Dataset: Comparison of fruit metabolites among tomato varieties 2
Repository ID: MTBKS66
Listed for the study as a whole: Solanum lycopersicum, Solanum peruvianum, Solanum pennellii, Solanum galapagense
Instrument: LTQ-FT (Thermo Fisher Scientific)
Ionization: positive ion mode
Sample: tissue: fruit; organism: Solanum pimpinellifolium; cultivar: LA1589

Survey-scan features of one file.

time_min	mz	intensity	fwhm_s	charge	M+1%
35.46	143.118	1.1e4	69	-	-
35.46	1118.683	8.5e3	22	-	-
35.49	249.206	4.4e4	21	-	-
35.49	382.029	1.9e4	20	-	-
35.49	309.998	1.9e4	83	-	-
35.49	833.518	1.2e4	33	-	-
35.52	142.097	3.5e4	23	-	-
35.52	1028.550	1.0e4	15	-	-
35.55	378.045	7.0e3	21	-	-
35.62	380.028	2.2e4	24	-	-
35.62	541.273	9.7e3	11	-	-
35.62	896.551	8.9e3	21	-	-
35.65	1101.698	5.0e4	1698	-	-
35.65	308.001	1.8e4	69	-	-
35.65	812.418	1.1e4	32	-	-
35.68	540.604	1.8e4	21	3	78
35.68	625.359	1.7e4	36	-	-
35.68	686.475	1.1e4	13	-	-
35.68	810.433	7.9e3	13	-	-
35.68	760.558	5.7e3	19	-	-
35.71	810.380	1.4e4	33	-	-
35.71	811.400	1.4e4	58	-	-
35.71	198.185	1.2e4	86	-	-
35.75	607.348	1.7e4	25	-	-
35.75	382.029	1.5e4	15	-	-
35.75	546.278	7.6e3	11	-	-
35.75	1119.690	5.8e3	15	-	-
35.78	249.206	3.7e4	15	-	-
35.78	610.213	8.5e3	26	-	-
35.81	381.036	2.2e4	17	-	-
35.81	1123.638	7.1e3	88	-	-
35.87	308.001	1.6e4	17	-	-
35.87	660.395	8.6e3	26	-	-
35.90	679.391	6.1e4	9	1	30
35.90	810.396	2.4e4	77	-	-
35.90	810.882	1.3e4	76	-	-
35.90	540.621	6.3e3	38	-	-
35.93	518.316	1.4e4	9	-	-
35.93	541.616	1.2e4	107	-	-
35.93	224.186	1.2e4	26	-	-
35.96	518.325	9.1e4	13	1	28
35.96	249.209	6.6e3	23	-	-
35.99	469.347	8.0e3	72	-	-
36.02	249.206	4.0e4	31	-	-
36.09	540.603	1.2e4	7	3	114
36.09	380.042	6.1e3	20	-	-
36.12	377.033	5.4e3	22	-	-
36.15	311.995	6.6e3	9	-	-
36.18	379.039	7.4e4	14	-	-
36.18	143.118	9.3e3	23	-	-
36.20	253.086	3.2e4	7	-	-
36.20	308.001	1.8e4	59	-	-
36.20	481.763	1.8e4	8	-	-
36.20	810.382	1.5e4	21	-	-
36.20	770.570	1.2e4	42	-	-
36.20	1102.662	7.9e3	12	-	-
36.23	266.233	4.5e4	37	-	-
36.23	331.002	3.5e4	17	-	-
36.26	541.282	3.5e4	91	-	-
36.26	207.159	5.7e3	20	-	-
36.29	379.039	7.3e4	15	-	-
36.29	468.309	1.4e4	7	-	-
36.29	327.004	1.2e4	8	-	-
36.31	468.755	3.1e4	10	2	42
36.31	253.086	2.8e4	17	-	-
36.34	236.184	7.2e4	46	-	-
36.34	810.898	2.1e4	74	-	-
36.34	1051.565	2.0e4	7	1	57
36.34	1077.578	1.9e4	10	-	-
36.34	546.279	8.5e3	42	-	-
36.34	250.210	6.6e3	10	-	-
36.37	810.935	9.6e3	16	-	-
36.40	783.573	1.1e4	59	-	-
36.40	744.554	1.1e4	28	-	-
36.40	330.998	4.2e3	13	-	-
36.42	1028.549	1.2e4	12	-	-
36.42	1101.659	1.0e4	80	-	-
36.42	1118.684	6.7e3	39	-	-
36.45	329.006	5.4e4	11	-	-
36.48	377.042	7.5e4	45	-	-
36.48	1036.565	8.6e3	15	-	-
36.51	266.233	4.0e4	22	-	-
36.51	309.998	1.6e4	33	-	-
36.51	540.621	8.4e3	21	-	-
36.51	343.267	7.6e3	11	-	-
36.51	834.524	6.9e3	18	-	-
36.54	376.023	5.0e3	35	-	-
36.58	236.178	5.1e3	20	-	-
36.61	518.313	1.3e4	9	-	-
36.61	756.537	1.3e4	31	-	-
36.63	518.325	8.1e4	11	1	24
36.66	236.184	7.0e4	5	-	-
36.66	142.098	3.2e4	68	-	-
36.66	239.212	1.3e4	31	-	-
36.66	759.589	7.6e3	20	-	-
36.69	545.945	1.0e4	27	-	-
36.69	1120.730	1.0e4	66	-	-
36.76	378.041	2.2e4	9	-	-
36.76	539.617	1.2e4	11	-	-
36.76	580.341	1.1e4	7	-	-
36.79	253.086	2.7e4	18	-	-
36.82	382.029	1.8e4	28	-	-
36.82	610.263	1.1e4	11	-	-
36.82	377.032	4.2e3	31	-	-
36.85	379.039	7.4e4	24	-	-
36.88	1495.776	1.1e4	20	-	-
36.88	307.992	4.8e3	11	-	-
36.91	811.919	3.4e4	1153	-	-
36.91	142.097	2.5e4	9	-	-
36.95	378.041	2.2e4	9	-	-
36.95	469.346	6.2e3	22	-	-
36.98	1118.684	1.1e4	29	-	-
36.98	198.185	9.9e3	12	-	-
37.01	379.038	7.8e4	7	-	-
37.04	142.098	3.1e4	15	-	-
37.04	253.086	2.4e4	19	-	-
37.04	143.118	9.9e3	81	-	-
37.06	1077.580	1.7e4	14	-	-
37.06	345.282	7.9e3	12	-	-
37.06	758.597	6.3e3	19	-	-
37.09	810.396	2.5e4	61	-	-
37.09	308.001	2.1e4	10	-	-
37.09	1141.660	8.5e3	12	-	-
37.12	810.936	1.0e4	24	-	-
37.14	478.299	2.9e4	13	-	-
37.17	377.042	7.7e4	12	1	32
37.17	759.589	5.3e3	11	-	-
37.20	810.381	1.5e4	59	-	-
37.23	382.030	1.4e4	28	-	-
37.23	894.535	1.4e4	19	-	-
37.23	239.212	1.1e4	22	-	-
37.23	1120.729	9.4e3	45	-	-
37.26	236.184	7.8e4	41	-	-
37.26	253.086	2.3e4	20	-	-
37.26	1101.625	6.5e3	15	-	-
37.29	1118.727	4.5e4	111	-	-
37.29	249.206	4.2e4	70	-	-
37.29	609.291	2.7e4	70	-	-
37.29	758.585	1.7e4	68	-	-
37.29	1101.661	7.0e3	18	-	-
37.32	142.098	3.0e4	17	-	-
37.32	611.277	5.4e3	19	-	-
37.35	266.233	3.6e4	39	1	18
37.38	284.331	4.4e4	7	-	-
37.38	295.227	1.4e4	15	-	-
37.44	540.938	1.3e4	33	3	68
37.47	470.357	1.7e4	151	-	-
37.47	382.030	1.3e4	9	-	-
37.47	469.348	8.6e3	17	-	-
37.53	864.563	1.3e4	31	-	-
37.60	309.998	1.9e4	59	-	-
37.60	1141.660	8.5e3	41	-	-
37.60	810.436	7.6e3	13	-	-
37.60	611.277	6.1e3	11	-	-
37.60	235.175	5.8e3	39	-	-
37.63	759.556	2.0e4	182	-	-
37.63	253.086	1.9e4	24	-	-
37.63	308.001	1.7e4	18	-	-
37.63	1125.688	1.5e4	58	-	-
37.63	540.621	6.4e3	18	-	-
37.69	541.282	3.2e4	68	-	-
37.69	288.253	3.1e4	9	-	-
37.69	757.541	8.0e3	22	-	-
37.69	1101.658	6.1e3	8	-	-
37.72	879.475	9.1e3	10	-	-
37.74	1102.700	3.7e4	1037	-	-
37.74	959.516	2.9e4	10	-	-
37.74	494.325	1.1e4	8	-	-
37.74	744.554	1.1e4	62	-	-
37.77	545.945	8.3e3	22	-	-
37.82	478.299	2.6e4	11	-	-
37.82	198.185	9.2e3	20	-	-
37.82	609.240	5.4e3	20	-	-
37.88	379.039	7.0e4	22	1	10
37.88	332.280	1.5e4	7	-	-
37.91	377.042	7.7e4	23	-	-
37.91	343.267	1.1e4	21	-	-
37.91	1495.773	9.7e3	10	-	-
37.91	469.348	9.1e3	22	-	-
37.91	236.177	6.6e3	13	-	-
37.99	382.030	1.7e4	71	-	-
37.99	460.270	1.4e4	14	-	-
38.02	794.239	2.6e4	12	-	-
38.02	299.149	2.4e4	10	-	-
38.02	649.387	2.4e4	10	-	-
38.02	1172.779	2.4e4	14	1	57
38.02	432.233	2.4e4	12	-	-
38.02	358.368	1.9e4	7	-	-
38.02	792.223	1.2e4	8	-	-
38.02	1124.637	6.3e3	12	-	-
38.02	867.352	6.3e3	8	-	-
38.05	867.374	6.1e4	10	1	38
38.05	415.217	3.0e4	8	-	-
38.05	502.281	2.3e4	8	-	-
38.05	516.297	1.9e4	7	-	-
38.05	446.255	1.9e4	12	-	-
38.05	847.424	9.6e3	8	-	-
38.07	453.169	1.4e4	8	-	-
38.07	198.185	1.1e4	14	-	-
38.10	541.273	7.3e3	23	-	-
38.10	235.201	5.0e3	23	-	-
38.13	266.233	3.7e4	39	-	-
38.13	143.118	7.7e3	14	-	-
38.16	770.571	1.2e4	25	-	-
38.16	224.186	9.3e3	41	-	-
38.19	377.042	7.7e4	19	-	-
38.19	869.491	1.3e4	15	-	-
38.22	758.586	1.9e4	36	1	56
38.29	309.998	1.9e4	49	-	-
38.29	718.539	1.6e4	94	-	-
38.29	239.212	1.1e4	88	-	-
38.29	375.866	4.7e3	19	-	-
38.32	810.898	2.2e4	178	-	-
38.32	1141.664	1.0e4	19	-	-
38.32	1118.685	7.5e3	37	-	-
38.32	207.159	5.1e3	13	-	-
38.35	142.098	2.6e4	22	-	-
38.35	381.036	2.5e4	173	-	-
38.35	610.213	6.8e3	33	-	-
38.38	540.938	1.4e4	78	-	-
38.38	378.019	5.6e3	13	-	-
38.42	469.355	4.2e4	746	-	-
38.42	880.557	1.1e4	31	-	-
38.42	143.060	8.2e3	28	-	-
38.42	719.543	5.8e3	11	-	-
38.45	446.761	1.9e4	8	-	-
38.45	810.884	1.2e4	8	-	-
38.45	545.945	9.8e3	21	-	-
38.45	611.275	8.4e3	19	-	-
38.48	236.184	8.3e4	37	-	-
38.48	609.291	2.8e4	39	1	28
38.48	142.098	2.5e4	23	-	-
38.48	253.086	1.6e4	28	-	-
38.48	818.915	1.2e4	45	-	-
38.54	1123.641	1.0e4	50	-	-
38.54	810.935	7.8e3	36	-	-
38.58	1120.733	1.1e4	32	-	-
38.58	540.621	7.4e3	17	-	-
38.58	1119.690	5.1e3	11	-	-
38.61	266.233	3.5e4	52	-	-
38.61	459.767	2.0e4	13	-	-
38.61	541.615	1.2e4	75	-	-
38.61	1495.769	1.0e4	14	-	-
38.61	198.185	8.9e3	34	-	-
38.61	760.560	6.9e3	27	-	-
38.61	1102.662	5.1e3	14	-	-
38.70	1103.706	1.3e4	80	-	-
38.70	811.401	1.2e4	27	-	-
38.70	812.420	1.1e4	25	-	-
38.73	681.408	1.6e4	7	-	-
38.73	469.347	9.0e3	102	-	-
38.73	236.178	7.3e3	28	-	-
38.75	379.039	8.5e4	39	-	-
38.78	142.098	2.1e4	20	-	-
38.78	761.581	8.5e3	42	-	-
38.78	236.186	4.8e3	20	-	-
38.81	394.325	9.6e3	8	-	-
38.81	271.188	6.8e3	10	-	-
38.81	760.623	5.1e3	6	-	-
38.83	541.282	3.0e4	22	-	-
38.83	1128.618	1.9e4	6	-	-
38.83	1139.610	7.6e3	25	-	-
38.86	249.206	2.6e4	12	-	-
38.89	609.238	5.5e3	12	-	-
38.92	869.491	2.5e4	23	1	33
38.92	1118.687	8.3e3	35	-	-
38.94	540.938	8.4e3	17	-	-
38.94	378.045	8.3e3	25	-	-
38.97	611.276	6.8e3	19	-	-
39.03	377.042	8.0e4	16	-	-
39.03	249.206	2.9e4	11	-	-
39.03	758.586	2.0e4	88	-	-
39.07	143.118	9.8e3	52	-	-
39.10	1037.594	1.6e4	10	-	-
39.13	541.618	1.3e4	25	-	-
39.16	381.036	2.3e4	17	-	-
39.19	311.222	2.4e4	13	-	-
39.19	810.884	1.4e4	34	-	-
39.19	540.939	1.3e4	28	-	-
39.19	757.540	1.0e4	13	-	-
39.19	760.560	9.2e3	35	-	-
39.22	433.259	1.4e4	13	-	-
39.26	249.206	2.8e4	10	-	-
39.26	1125.687	1.0e4	34	-	-
39.35	266.233	3.2e4	25	-	-
39.35	309.998	1.6e4	15	-	-
39.35	698.486	7.4e3	10	-	-
39.38	812.420	1.2e4	22	-	-
39.38	758.598	9.5e3	197	-	-
39.42	862.548	1.0e4	19	-	-
39.42	1123.641	8.0e3	17	-	-
39.45	811.400	1.1e4	15	-	-
39.48	761.582	1.1e4	26	-	-
39.54	541.282	3.8e4	100	-	-
39.54	1101.660	8.7e3	49	-	-
39.54	327.272	8.1e3	22	-	-
39.54	1124.641	4.8e3	10	-	-
39.57	377.042	8.3e4	54	-	-
39.57	778.542	1.0e4	32	-	-
39.59	309.998	2.1e4	22	-	-
39.59	142.098	1.8e4	14	-	-
39.59	1147.071	1.5e4	10	-	-
39.59	611.276	5.8e3	24	-	-
39.65	1128.618	2.2e4	11	1	68
39.67	757.562	4.3e4	11	-	-
39.67	820.499	1.1e4	8	-	-
39.70	759.591	7.2e3	29	-	-
39.70	376.023	5.0e3	18	-	-
39.75	756.522	7.4e3	35	-	-
39.78	378.039	2.9e4	40	-	-
39.78	522.284	2.0e4	17	-	-
39.78	382.030	1.9e4	75	-	-
39.80	253.086	1.1e4	39	-	-
39.80	1120.735	9.5e3	11	-	-
39.85	378.046	7.2e3	19	-	-
39.85	1123.638	5.6e3	9	-	-
39.88	834.524	1.0e4	23	-	-
39.88	760.560	6.7e3	46	-	-
39.91	142.098	1.8e4	10	-	-
39.94	907.582	3.2e4	10	-	-
39.94	249.206	3.0e4	45	-	-
39.96	266.233	3.1e4	35	-	-
39.96	327.272	7.6e3	36	-	-
39.96	379.030	5.8e3	11	-	-
39.99	878.543	1.2e4	19	-	-
40.02	338.342	1.4e4	14	-	-
40.04	820.500	1.4e4	10	-	-
40.04	1101.660	1.1e4	20	-	-
40.04	810.883	8.3e3	12	-	-
40.10	239.212	8.6e3	11	-	-
40.10	235.185	4.1e3	13	-	-
40.13	915.528	2.1e4	9	-	-
40.13	380.038	7.4e3	25	-	-
40.16	309.998	1.8e4	44	-	-
40.16	718.540	1.3e4	36	-	-
40.20	1141.662	1.4e4	47	-	-
40.23	836.494	3.5e4	11	1	54
40.23	249.206	2.7e4	36	-	-
40.23	381.036	2.4e4	23	-	-
40.23	541.274	7.2e3	13	-	-
40.26	1147.072	1.4e4	9	-	-
40.29	757.560	5.2e4	337	-	-
40.29	338.342	2.4e4	7	-	-
40.29	609.290	2.4e4	23	-	-
40.29	142.098	2.1e4	15	-	-
40.32	541.615	1.5e4	23	-	-
40.32	756.538	1.4e4	133	1	71
40.32	311.222	1.1e4	7	-	-
40.32	380.037	1.1e4	8	-	-
40.32	1118.684	7.9e3	26	-	-
40.34	480.302	5.1e4	12	1	20
40.34	379.030	5.3e3	12	-	-
40.37	378.019	7.0e3	16	-	-
40.37	1139.616	6.0e3	10	-	-
40.40	345.282	9.2e3	26	-	-
40.40	1101.660	6.9e3	19	-	-
40.43	377.042	8.3e4	25	-	-
40.46	308.001	2.1e4	190	-	-
40.46	610.214	7.6e3	37	-	-
40.46	380.041	6.0e3	41	-	-
40.49	758.553	5.1e4	488	-	-
40.52	239.212	9.5e3	15	-	-
40.55	198.185	1.0e4	64	-	-
40.55	611.277	7.0e3	11	-	-
40.58	520.341	1.1e4	15	-	-
40.61	236.184	8.2e4	22	-	-
40.64	1495.773	1.3e4	80	-	-
40.64	494.325	1.1e4	11	-	-
40.67	338.342	4.2e4	16	-	-
40.67	266.233	3.0e4	25	-	-
40.67	309.998	1.8e4	36	-	-
40.70	381.036	2.8e4	49	-	-
40.70	833.521	2.3e4	283	-	-
40.73	915.527	1.2e4	11	-	-
40.73	810.884	1.1e4	49	-	-
40.73	239.212	1.1e4	25	-	-
40.76	249.206	2.5e4	16	-	-
40.76	745.559	8.3e3	22	-	-
40.79	143.118	7.5e3	32	-	-
40.82	553.598	7.9e3	14	-	-
40.85	338.342	5.2e4	9	-	-
40.85	142.098	1.7e4	37	-	-
40.88	517.338	2.3e4	9	-	-
40.94	236.184	7.4e4	25	-	-
41.00	338.342	5.8e4	9	1	26
41.00	759.556	3.0e4	93	-	-
41.00	1120.732	1.3e4	40	-	-
41.00	376.050	5.1e3	11	-	-
41.03	266.233	3.4e4	29	-	-
41.03	376.042	2.9e4	19	-	-
41.03	818.414	1.6e4	50	-	-
41.03	382.030	1.3e4	16	-	-
41.03	812.423	1.1e4	23	-	-
41.03	761.581	1.0e4	32	-	-
41.03	810.382	9.9e3	12	-	-
41.03	540.621	7.6e3	20	-	-
41.06	377.042	8.0e4	51	-	-
41.06	540.604	1.8e4	86	3	79
41.06	224.186	7.0e3	10	-	-
41.06	611.277	6.8e3	16	-	-
